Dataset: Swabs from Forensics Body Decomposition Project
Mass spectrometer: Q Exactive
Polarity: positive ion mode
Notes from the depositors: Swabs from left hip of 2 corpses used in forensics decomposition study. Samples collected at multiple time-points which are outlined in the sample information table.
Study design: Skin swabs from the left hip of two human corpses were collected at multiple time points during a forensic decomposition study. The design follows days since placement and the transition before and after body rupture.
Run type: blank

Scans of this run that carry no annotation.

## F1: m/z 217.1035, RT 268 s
```
80.949|38
136.933|48
154.942|106
157.028|37
172.134|68
172.952|475
190.963|240
194.946|52
195.971|43
217.104|1000
```

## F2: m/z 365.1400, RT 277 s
```
81.071|45
84.082|65
90.978|53
95.087|64
109.102|44
121.102|48
216.142|36
341.142|113
365.142|1000
```

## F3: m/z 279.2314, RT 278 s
```
81.070|843
83.087|286
93.070|263
95.086|1000
107.086|222
109.101|566
121.103|298
123.118|253
135.119|257
149.023|320
```

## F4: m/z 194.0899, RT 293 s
```
89.060|170
95.050|564
113.964|115
123.080|108
135.044|892
149.060|181
154.941|116
167.070|1000
172.952|589
190.963|301
```

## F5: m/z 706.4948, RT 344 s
```
383.140|299
439.203|633
495.265|1000
496.269|367
551.328|478
552.331|201
607.390|451
608.394|226
663.453|338
664.456|191
```

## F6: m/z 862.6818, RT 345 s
```
200.237|1000
201.240|140
283.263|128
```

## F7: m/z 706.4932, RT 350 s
```
383.140|277
439.203|595
495.265|1000
496.269|351
551.328|475
552.331|209
607.391|534
608.393|242
663.453|420
664.457|205
```

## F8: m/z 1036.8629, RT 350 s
```
98.984|43
283.262|53
311.294|1000
312.297|231
339.325|870
340.329|214
1036.855|46
```

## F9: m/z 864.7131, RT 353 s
```
255.232|140
283.263|1000
284.266|198
311.294|129
```

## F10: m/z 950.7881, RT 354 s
```
95.086|43
283.263|94
297.279|962
298.282|195
311.294|1000
312.297|229
325.310|80
950.788|50
```

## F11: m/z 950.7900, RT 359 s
```
95.086|48
283.263|99
297.278|959
298.282|201
311.294|1000
312.297|220
325.310|89
950.787|53
```

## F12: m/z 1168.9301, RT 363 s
```
81.071|46
89.060|41
95.086|57
283.263|44
311.294|1000
312.297|203
339.326|921
340.329|202
1168.939|40
```
